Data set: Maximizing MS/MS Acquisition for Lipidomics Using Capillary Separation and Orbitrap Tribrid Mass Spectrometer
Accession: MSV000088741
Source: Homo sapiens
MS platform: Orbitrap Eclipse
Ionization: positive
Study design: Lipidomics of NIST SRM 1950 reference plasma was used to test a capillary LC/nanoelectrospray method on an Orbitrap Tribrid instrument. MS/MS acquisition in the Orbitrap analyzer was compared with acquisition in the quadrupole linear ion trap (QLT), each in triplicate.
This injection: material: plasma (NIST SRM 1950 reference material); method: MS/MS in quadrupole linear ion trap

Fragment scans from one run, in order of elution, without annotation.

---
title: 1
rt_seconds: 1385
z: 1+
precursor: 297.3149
mz_values: [54.9190, 56.9721, 69.0821, 71.0250, 72.9560, 83.0891, 84.9941, 91.0940, 92.9700, 95.0430, 109.0680, 110.9950, 123.0410, 132.9860, 139.1361, 225.0830, 226.0891, 226.9960, 228.9870, 280.7990, 281.1800, 282.9300]
intensity_values: [47, 67, 34, 18, 35, 32, 13, 29, 9, 15, 9, 9, 11, 24, 9, 46, 19, 100, 15, 9, 12, 19]

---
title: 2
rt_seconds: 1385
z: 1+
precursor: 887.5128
mz_values: [81.1091, 86.0321, 97.0950, 105.1361, 119.1261, 147.1021, 149.0091, 184.0981, 203.1360, 243.1181, 339.3150, 340.2590, 341.2570, 524.3320, 597.3441, 619.5490, 625.7100, 626.4601, 627.5720, 743.5400, 744.0720, 802.5911]
intensity_values: [6, 10, 5, 5, 4, 22, 6, 21, 9, 5, 28, 32, 9, 5, 5, 100, 11, 9, 63, 38, 5, 58]

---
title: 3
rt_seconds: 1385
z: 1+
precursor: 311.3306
mz_values: [54.9110, 56.9921, 69.0681, 71.0611, 73.0150, 81.0540, 83.0710, 85.0380, 90.9791, 95.0280, 97.0460, 109.1250, 111.0920, 221.0611, 225.0291, 227.0370, 239.0370, 293.1600]
intensity_values: [11, 19, 18, 15, 14, 5, 18, 5, 18, 6, 17, 5, 7, 91, 38, 10, 100, 5]

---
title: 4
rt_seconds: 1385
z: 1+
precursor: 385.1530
mz_values: [91.0071, 99.0220, 148.9130, 151.0330, 166.9790, 221.0190, 223.1220, 225.0180, 225.7630, 226.1200, 227.0290, 229.0481, 239.0790, 241.0400, 246.0291, 297.1030, 297.9441, 299.0951, 300.8940, 330.8600, 331.2290, 358.7890]
intensity_values: [37, 23, 20, 15, 27, 30, 41, 84, 20, 17, 100, 16, 19, 64, 21, 18, 18, 23, 32, 16, 58, 24]

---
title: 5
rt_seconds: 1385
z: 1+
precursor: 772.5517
mz_values: [86.0721, 184.0500, 221.1020, 224.9790, 239.0311, 268.3061, 299.0830, 490.0190, 533.8090, 648.5621]
intensity_values: [5, 100, 10, 9, 11, 8, 10, 17, 8, 12]

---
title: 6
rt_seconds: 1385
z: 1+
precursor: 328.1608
mz_values: [56.9480, 68.9310, 71.0390, 72.9510, 76.0711, 85.0671, 94.9470, 98.9051, 111.0951, 152.9980, 153.9681, 221.0240, 225.0631, 227.0341, 233.0341, 233.9530, 239.0240, 251.8201, 293.2310, 310.3010]
intensity_values: [15, 5, 7, 11, 5, 5, 6, 23, 6, 4, 6, 100, 29, 6, 6, 5, 94, 5, 4, 4]

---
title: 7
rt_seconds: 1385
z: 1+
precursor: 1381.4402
mz_values: [462.9760, 490.7120, 504.8580, 532.7910, 545.9250, 573.7380, 574.8201, 577.8021, 589.9320, 590.6741, 592.0681, 602.9250, 606.0000, 608.0181, 616.9650, 619.9610, 676.0770, 680.6661, 691.9610, 698.9410, 727.0651, 785.8000]
intensity_values: [20, 51, 29, 31, 34, 30, 57, 22, 20, 24, 21, 20, 27, 26, 100, 20, 28, 22, 54, 50, 20, 21]

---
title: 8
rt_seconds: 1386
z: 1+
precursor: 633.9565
mz_values: [123.1340, 216.1940, 383.8930, 384.2650, 397.9250, 424.9131, 425.9321, 426.4061, 426.9570, 440.8480, 441.7071, 454.9081, 467.7280, 468.0720, 468.9300, 481.7630, 482.9140, 509.9080, 510.2881, 524.9410, 526.9140, 552.0411]
intensity_values: [30, 23, 40, 33, 34, 27, 100, 39, 53, 33, 24, 26, 40, 37, 36, 23, 79, 61, 32, 54, 35, 80]

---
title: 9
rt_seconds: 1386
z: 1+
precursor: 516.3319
mz_values: [56.9490, 69.0130, 74.0111, 85.0671, 88.1180, 95.0690, 96.9911, 119.0790, 119.8651, 121.0320, 164.1001, 260.1750, 327.2650, 348.2681, 355.3380, 403.2121, 404.3441, 415.1931, 460.3190, 481.3651, 498.4110, 499.3100]
intensity_values: [6, 7, 12, 14, 20, 10, 11, 49, 6, 7, 6, 7, 44, 8, 100, 9, 33, 8, 33, 10, 10, 12]

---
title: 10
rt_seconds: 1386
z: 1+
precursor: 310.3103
mz_values: [56.9830, 58.0571, 58.9590, 59.9061, 68.9450, 81.0201, 82.9900, 92.9790, 95.0020, 101.0930, 107.0101, 117.0761, 121.1190, 134.9081, 142.1420, 149.0200, 172.1300, 209.2020, 265.1820, 268.2300, 275.1090, 293.1920]
intensity_values: [23, 7, 75, 11, 17, 12, 15, 6, 11, 100, 14, 7, 20, 6, 10, 14, 6, 9, 20, 7, 8, 9]

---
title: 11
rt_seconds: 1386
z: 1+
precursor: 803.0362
mz_values: [86.0600, 146.9570, 598.5961, 619.5500, 620.5021, 620.9891, 743.4111, 744.5071]
intensity_values: [15, 25, 10, 27, 100, 5, 7, 24]

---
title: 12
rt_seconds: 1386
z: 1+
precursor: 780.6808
mz_values: [86.1080, 87.0270, 93.9660, 95.9100, 99.9330, 104.9850, 105.8560, 106.9240, 127.9550, 183.8360, 313.3160, 478.3940, 496.4080, 524.3030, 597.5370]
intensity_values: [6, 32, 5, 6, 18, 7, 6, 6, 10, 100, 6, 11, 22, 10, 6]

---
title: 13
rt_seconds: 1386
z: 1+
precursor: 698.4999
mz_values: [73.0080, 91.0670, 119.0441, 149.0201, 167.0150, 221.0611, 225.0800, 239.0730, 250.1870, 262.2780, 280.2851, 281.0390, 294.9620, 299.0561, 313.1421, 369.1381, 500.4131, 502.5691, 515.4830, 518.4670, 680.5180]
intensity_values: [4, 5, 45, 8, 14, 23, 33, 41, 5, 100, 6, 5, 28, 28, 6, 16, 7, 4, 4, 21, 5]

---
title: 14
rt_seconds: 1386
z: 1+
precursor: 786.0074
mz_values: [86.0721, 97.0180, 184.0350, 185.0771, 186.0940, 187.0461, 187.9490, 265.1700, 268.1281, 307.9980, 308.3140, 525.0630, 589.6201]
intensity_values: [5, 4, 100, 26, 13, 5, 10, 7, 4, 5, 5, 4, 6]

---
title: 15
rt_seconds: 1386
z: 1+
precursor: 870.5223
mz_values: [95.0530, 123.0280, 147.0410, 184.0390, 185.0090, 313.1601, 314.3401, 597.3930, 619.5380, 687.6790, 743.5060, 802.6310]
intensity_values: [5, 7, 24, 45, 7, 8, 7, 14, 100, 5, 68, 76]

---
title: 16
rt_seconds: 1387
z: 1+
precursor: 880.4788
mz_values: [86.1190, 95.1080, 104.1090, 184.1261, 267.9520, 283.9471, 322.0810, 367.1870, 426.3050, 478.3380, 479.1140, 490.2480, 531.9041, 532.3220, 546.3290, 597.5001, 601.3660, 602.6420, 603.5900, 697.1631, 697.5480, 698.0391]
intensity_values: [12, 12, 22, 40, 26, 30, 7, 9, 8, 14, 9, 16, 7, 16, 7, 14, 12, 15, 100, 7, 12, 8]

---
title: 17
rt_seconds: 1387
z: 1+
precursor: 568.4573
mz_values: [123.0820, 184.1390, 311.2170, 368.3280, 512.3570]
intensity_values: [11, 9, 8, 100, 6]

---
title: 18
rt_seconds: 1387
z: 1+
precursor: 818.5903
mz_values: [86.0640, 162.9350, 184.0130, 635.4980, 759.5070]
intensity_values: [20, 22, 100, 11, 44]

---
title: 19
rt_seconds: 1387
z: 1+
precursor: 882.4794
mz_values: [85.9920, 94.9910, 121.0960, 184.0810, 185.1040, 203.1031, 241.9120, 242.8840, 260.0970, 283.0630, 285.8990, 286.9860, 353.0640, 478.3360, 479.3401, 497.2541, 524.3720, 525.2260, 525.5270, 601.5140, 623.4570, 837.7070]
intensity_values: [16, 4, 5, 18, 4, 6, 10, 9, 5, 100, 9, 14, 4, 32, 11, 7, 52, 6, 9, 24, 10, 7]

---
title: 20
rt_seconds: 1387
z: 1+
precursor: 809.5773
mz_values: [86.0061, 183.9910, 185.0300, 186.0370]
intensity_values: [6, 100, 23, 13]

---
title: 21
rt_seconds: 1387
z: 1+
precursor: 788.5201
mz_values: [86.1030, 95.0660, 184.0701, 185.0940, 267.2010, 310.2990, 647.5020]
intensity_values: [5, 8, 100, 6, 19, 25, 19]

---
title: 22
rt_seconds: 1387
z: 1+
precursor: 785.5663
mz_values: [86.1100, 184.0730, 185.0161, 186.0621, 187.0540, 188.0320]
intensity_values: [6, 100, 36, 41, 14, 5]

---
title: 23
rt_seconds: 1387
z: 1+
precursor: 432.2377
mz_values: [56.9650, 69.0220, 119.0930, 128.9810, 135.1490, 151.0390, 165.1030, 167.0580, 167.9380, 281.2260, 355.1991, 361.8930]
intensity_values: [5, 4, 100, 4, 37, 4, 5, 13, 8, 4, 4, 6]

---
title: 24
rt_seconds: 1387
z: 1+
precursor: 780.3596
mz_values: [183.1670, 183.7950, 478.4231, 496.3510, 524.2960]
intensity_values: [23, 100, 5, 11, 4]

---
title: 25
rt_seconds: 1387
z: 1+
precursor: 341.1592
mz_values: [54.9270, 57.0371, 66.9850, 70.9861, 73.0601, 91.0061, 97.0311, 99.0070, 123.1281, 269.0130, 324.9720, 325.3590]
intensity_values: [18, 10, 4, 7, 100, 91, 4, 88, 4, 5, 18, 19]

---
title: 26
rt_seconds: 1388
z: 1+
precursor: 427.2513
mz_values: [56.9790, 71.1031, 121.1240, 139.1151, 185.1261, 203.1281, 228.9431, 281.0450, 297.0901]
intensity_values: [9, 14, 12, 32, 30, 100, 13, 4, 6]

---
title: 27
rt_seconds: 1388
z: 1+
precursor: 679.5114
mz_values: [86.0691, 184.0630, 185.1620, 186.0870, 511.3000, 567.4120, 623.4210]
intensity_values: [4, 100, 34, 15, 11, 7, 5]

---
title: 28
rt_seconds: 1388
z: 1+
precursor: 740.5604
mz_values: [86.0600, 184.0320, 185.0811, 186.1330, 311.0750, 312.3660, 599.5051]
intensity_values: [5, 100, 14, 7, 4, 8, 23]

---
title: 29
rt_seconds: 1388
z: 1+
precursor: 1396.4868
mz_values: [184.1790, 505.8630, 521.6830, 522.7861, 530.7590, 532.8121, 547.9161, 563.0260, 574.9420, 575.5590, 575.8901, 589.8700, 615.7410, 616.9360, 617.9560, 647.9020, 648.8461, 649.9370, 662.9530, 676.0681, 677.0620, 699.9191]
intensity_values: [12, 14, 13, 23, 14, 23, 23, 11, 23, 14, 19, 44, 14, 86, 49, 18, 81, 62, 20, 95, 100, 12]

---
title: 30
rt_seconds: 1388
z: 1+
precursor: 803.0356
mz_values: [86.0031, 87.1110, 146.8300, 148.0121, 184.0700, 313.3560, 314.3331, 599.5341, 619.4271, 620.5780, 621.5190, 622.0551, 744.5790, 745.5350]
intensity_values: [18, 7, 29, 4, 56, 6, 4, 6, 7, 36, 100, 5, 7, 36]
